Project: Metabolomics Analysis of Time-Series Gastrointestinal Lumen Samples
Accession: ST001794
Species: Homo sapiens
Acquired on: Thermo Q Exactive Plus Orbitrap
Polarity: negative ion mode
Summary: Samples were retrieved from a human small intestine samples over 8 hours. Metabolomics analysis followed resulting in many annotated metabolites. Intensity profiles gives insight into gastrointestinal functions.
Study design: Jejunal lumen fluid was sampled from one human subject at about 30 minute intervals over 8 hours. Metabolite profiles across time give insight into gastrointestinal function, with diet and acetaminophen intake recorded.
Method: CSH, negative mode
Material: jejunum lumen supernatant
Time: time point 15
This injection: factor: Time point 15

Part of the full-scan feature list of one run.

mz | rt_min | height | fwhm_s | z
344.1344 | 4.49 | 9.6e4 | 3 | -
156.9795 | 4.49 | 9.2e4 | 5 | -
137.0258 | 4.50 | 1.3e5 | 2 | -
146.0232 | 4.50 | 9.7e4 | 2 | -
330.9990 | 4.50 | 9.7e4 | 6 | -
364.8881 | 4.52 | 9.5e4 | 12 | -
135.0343 | 4.52 | 2.4e5 | 5 | -
748.5114 | 4.52 | 1.6e5 | 3 | 1
841.6182 | 4.52 | 1.0e5 | 3 | -
885.5484 | 4.53 | 5.0e5 | 3 | 1
521.3842 | 4.53 | 1.5e5 | 3 | -
366.9924 | 4.53 | 9.4e4 | 3 | -
861.5482 | 4.54 | 1.3e5 | 4 | -
404.8959 | 4.54 | 1.1e5 | 3 | -
213.1328 | 4.57 | 1.4e5 | 3 | -
114.9347 | 4.57 | 1.1e5 | 2 | -
573.3737 | 4.57 | 9.9e4 | 2 | -
212.1334 | 4.58 | 9.0e5 | 4 | -
403.3052 | 4.58 | 1.1e5 | 4 | -
268.9004 | 4.58 | 1.0e5 | 4 | -
868.5808 | 4.59 | 1.7e5 | 2 | -
214.0648 | 4.60 | 1.4e5 | 2 | -
732.5615 | 4.62 | 4.4e5 | 4 | 1
768.5386 | 4.62 | 4.0e5 | 4 | 1
792.5830 | 4.62 | 2.4e5 | 3 | 1
135.0343 | 4.63 | 1.8e5 | 5 | -
745.5434 | 4.64 | 2.7e5 | 3 | 1
126.9996 | 4.64 | 8.6e5 | 5 | -
211.2258 | 4.64 | 2.1e5 | 4 | -
214.0645 | 4.65 | 1.4e5 | 2 | -
199.1693 | 4.65 | 1.2e5 | 3 | -
648.3692 | 4.65 | 1.1e5 | 14 | -
310.9011 | 4.66 | 2.4e5 | 48 | -
373.0090 | 4.66 | 1.3e5 | 9 | -
146.9644 | 4.66 | 1.1e5 | 2 | -
445.3674 | 4.66 | 3.2e5 | 4 | 1
137.0260 | 4.66 | 1.8e5 | 6 | -
481.3449 | 4.66 | 1.1e5 | 3 | -
440.9472 | 4.66 | 9.8e4 | 4 | -
216.0760 | 4.67 | 1.0e5 | 3 | -
744.5530 | 4.68 | 1.1e5 | 4 | -
212.1105 | 4.68 | 1.1e5 | 2 | -
381.0079 | 4.69 | 1.2e5 | 2 | -
752.5260 | 4.70 | 3.8e5 | 3 | 1
135.0343 | 4.71 | 2.2e5 | 6 | -
508.3479 | 4.71 | 1.5e5 | 6 | -
750.5278 | 4.72 | 8.4e5 | 3 | 1
774.5722 | 4.72 | 3.6e5 | 3 | 1
714.5507 | 4.72 | 3.3e5 | 3 | 1
213.0220 | 4.72 | 1.7e5 | 8 | -
299.0051 | 4.72 | 1.6e5 | 3 | -
242.9844 | 4.72 | 9.6e4 | 50 | -
447.2166 | 4.72 | 1.2e5 | 3 | -
212.1268 | 4.73 | 7.1e5 | 3 | -
213.0888 | 4.73 | 1.6e5 | 3 | -
264.0158 | 4.73 | 1.1e5 | 3 | -
336.9633 | 4.74 | 1.2e5 | 2 | -
846.6325 | 4.75 | 1.8e5 | 3 | 1
159.9741 | 4.75 | 1.7e5 | 26 | -
212.0203 | 4.75 | 9.5e5 | 4 | -
876.5851 | 4.76 | 1.4e5 | 2 | -
850.5702 | 4.77 | 5.4e5 | 4 | 1
449.3289 | 4.77 | 4.4e5 | 3 | 1
887.5638 | 4.77 | 1.7e5 | 3 | -
435.3442 | 4.78 | 4.7e5 | 3 | 1
135.0341 | 4.78 | 2.3e5 | 6 | -
211.2264 | 4.78 | 2.1e5 | 6 | -
421.3286 | 4.78 | 1.3e5 | 4 | -
143.0197 | 4.78 | 9.1e4 | 5 | -
126.9997 | 4.78 | 8.1e5 | 9 | -
527.3061 | 4.78 | 1.8e5 | 2 | -
382.9138 | 4.78 | 1.4e5 | 2 | -
761.5807 | 4.80 | 1.5e5 | 3 | -
814.5593 | 4.80 | 1.1e5 | 3 | -
287.9104 | 4.80 | 1.0e5 | 5 | -
240.9445 | 4.80 | 9.7e4 | 27 | -
770.5685 | 4.81 | 1.8e5 | 2 | -
118.0282 | 4.82 | 1.4e5 | 7 | -
213.0191 | 4.82 | 1.5e5 | 10 | -
876.5863 | 4.83 | 1.5e5 | 3 | 1
366.9924 | 4.83 | 1.2e5 | 5 | -
175.9516 | 4.83 | 1.1e5 | 5 | -
213.1339 | 4.84 | 1.5e5 | 11 | -
920.6184 | 4.84 | 1.2e5 | 5 | -
393.2945 | 4.85 | 1.6e5 | 12 | -
121.0279 | 4.85 | 1.2e5 | 5 | -
287.9933 | 4.85 | 1.2e5 | 6 | -
137.0259 | 4.85 | 1.6e5 | 9 | -
156.9796 | 4.85 | 1.1e5 | 3 | -
159.1012 | 4.85 | 1.1e5 | 4 | -
463.3778 | 4.86 | 9.4e5 | 3 | 1
269.2478 | 4.86 | 1.4e5 | 4 | -
856.5748 | 4.86 | 1.1e5 | 2 | -
449.3109 | 4.87 | 7.1e5 | 6 | -
533.4201 | 4.87 | 2.5e5 | 3 | -
291.0065 | 4.87 | 1.9e5 | 7 | -
577.4128 | 4.87 | 1.9e5 | 6 | -
374.8934 | 4.87 | 1.6e5 | 3 | -
302.0876 | 4.87 | 1.2e5 | 5 | -
658.3984 | 4.87 | 1.2e5 | 5 | -
139.0054 | 4.88 | 6.9e5 | 8 | -
393.2826 | 4.88 | 3.0e5 | 6 | 1
341.2685 | 4.88 | 1.2e5 | 2 | -
226.0533 | 4.88 | 1.2e5 | 4 | -
500.9149 | 4.88 | 1.2e5 | 4 | -
750.5274 | 4.88 | 9.4e5 | 3 | 1
507.3738 | 4.88 | 6.5e5 | 6 | 1
714.5506 | 4.88 | 5.1e5 | 3 | 1
774.5722 | 4.88 | 4.0e5 | 4 | 1
298.1290 | 4.88 | 3.8e5 | 6 | -
419.3184 | 4.88 | 3.7e5 | 6 | -
316.1030 | 4.88 | 3.1e5 | 6 | -
672.4136 | 4.88 | 3.0e5 | 6 | 1
394.2616 | 4.88 | 2.9e5 | 4 | -
210.0584 | 4.88 | 2.4e5 | 10 | -
370.2429 | 4.88 | 2.0e5 | 5 | -
493.3588 | 4.88 | 1.8e5 | 6 | -
256.0820 | 4.88 | 1.8e5 | 5 | -
447.2168 | 4.88 | 1.4e5 | 3 | -
619.4599 | 4.88 | 1.3e5 | 3 | -
760.5558 | 4.88 | 1.3e5 | 3 | -
352.2117 | 4.88 | 1.3e5 | 4 | -
227.2006 | 4.88 | 1.1e5 | 4 | -
126.3434 | 4.88 | 9.7e4 | 5 | -
368.2458 | 4.89 | 5.3e5 | 3 | -
445.2200 | 4.89 | 2.7e5 | 36 | -
311.1677 | 4.89 | 2.6e5 | 16 | -
471.3825 | 4.89 | 2.1e5 | 3 | -
284.2667 | 4.89 | 1.7e5 | 8 | -
383.1734 | 4.89 | 1.4e5 | 4 | -
405.3028 | 4.89 | 1.2e5 | 4 | -
300.9113 | 4.89 | 1.2e5 | 4 | -
221.1535 | 4.89 | 1.1e5 | 5 | -
244.0636 | 4.90 | 5.0e5 | 7 | -
197.0474 | 4.90 | 2.2e5 | 5 | -
269.0874 | 4.90 | 2.0e5 | 4 | -
557.4556 | 4.90 | 1.2e5 | 3 | -
492.3604 | 4.91 | 7.8e5 | 7 | -
433.3338 | 4.91 | 6.1e5 | 6 | 1
184.0421 | 4.91 | 5.3e5 | 7 | -
143.1062 | 4.91 | 3.2e5 | 126 | -
344.1343 | 4.91 | 3.1e5 | 6 | -
226.0895 | 4.91 | 1.7e5 | 5 | -
450.3136 | 4.91 | 1.7e5 | 7 | -
414.8859 | 4.91 | 1.6e5 | 6 | -
420.3219 | 4.91 | 1.4e5 | 3 | -
612.3921 | 4.91 | 1.4e5 | 4 | -
126.0908 | 4.91 | 1.3e5 | 4 | -
304.2084 | 4.91 | 1.2e5 | 4 | -
286.1106 | 4.91 | 1.2e5 | 4 | -
417.3212 | 4.91 | 1.2e5 | 2 | -
356.2793 | 4.91 | 1.1e5 | 3 | -
166.0314 | 4.91 | 3.4e5 | 6 | -
171.1376 | 4.91 | 2.2e5 | 6 | -
157.0855 | 4.91 | 1.5e5 | 3 | -
496.8885 | 4.91 | 1.1e5 | 6 | -
230.0479 | 4.92 | 2.6e5 | 6 | -
209.0033 | 4.92 | 1.5e5 | 6 | -
186.1123 | 4.92 | 1.1e5 | 5 | -
126.9997 | 4.93 | 9.6e5 | 13 | -
135.0342 | 4.93 | 2.9e5 | 7 | -
415.3055 | 4.93 | 1.6e5 | 2 | -
533.4036 | 4.93 | 1.1e5 | 4 | -
403.3056 | 4.93 | 1.1e5 | 7 | -
297.1522 | 4.93 | 1.0e5 | 5 | -
475.3781 | 4.94 | 1.8e5 | 3 | -
418.9118 | 4.94 | 1.6e5 | 8 | -
344.9292 | 4.94 | 1.3e5 | 7 | -
212.0994 | 4.95 | 2.2e5 | 3 | -
415.3569 | 4.95 | 1.4e5 | 3 | -
358.9938 | 4.95 | 1.2e5 | 7 | -
483.3258 | 4.96 | 3.2e5 | 9 | 1
233.9231 | 4.96 | 1.8e5 | 8 | -
116.9709 | 4.96 | 1.7e5 | 6 | -
370.8672 | 4.97 | 1.5e5 | 2 | -
409.2434 | 4.97 | 1.3e5 | 3 | -
292.9449 | 4.97 | 1.3e5 | 7 | -
586.4594 | 4.97 | 9.6e4 | 2 | -
214.0647 | 4.98 | 1.4e5 | 7 | -
142.0394 | 4.98 | 1.1e5 | 3 | -
212.0133 | 4.98 | 7.6e5 | 3 | -
227.2007 | 4.98 | 1.0e5 | 9 | -
116.0238 | 4.99 | 9.6e4 | 6 | -
276.9420 | 4.99 | 9.5e4 | 8 | -
517.4240 | 5.00 | 2.0e5 | 2 | -
387.0247 | 5.00 | 1.2e5 | 2 | -
287.9103 | 5.00 | 9.3e4 | 6 | -
486.8984 | 5.00 | 9.2e4 | 4 | -
305.0221 | 5.00 | 1.9e5 | 15 | -
471.3827 | 5.00 | 1.1e5 | 4 | -
544.4485 | 5.01 | 5.8e5 | 3 | 1
863.5635 | 5.01 | 2.1e5 | 4 | -
568.4929 | 5.01 | 1.9e5 | 3 | -
541.4682 | 5.01 | 1.6e5 | 3 | -
426.9319 | 5.01 | 1.1e5 | 5 | -
146.9643 | 5.01 | 1.1e5 | 4 | -
286.9109 | 5.02 | 4.6e5 | 8 | -
297.9967 | 5.02 | 1.7e5 | 5 | -
146.0233 | 5.02 | 1.0e5 | 2 | -
571.4686 | 5.02 | 1.0e5 | 4 | -
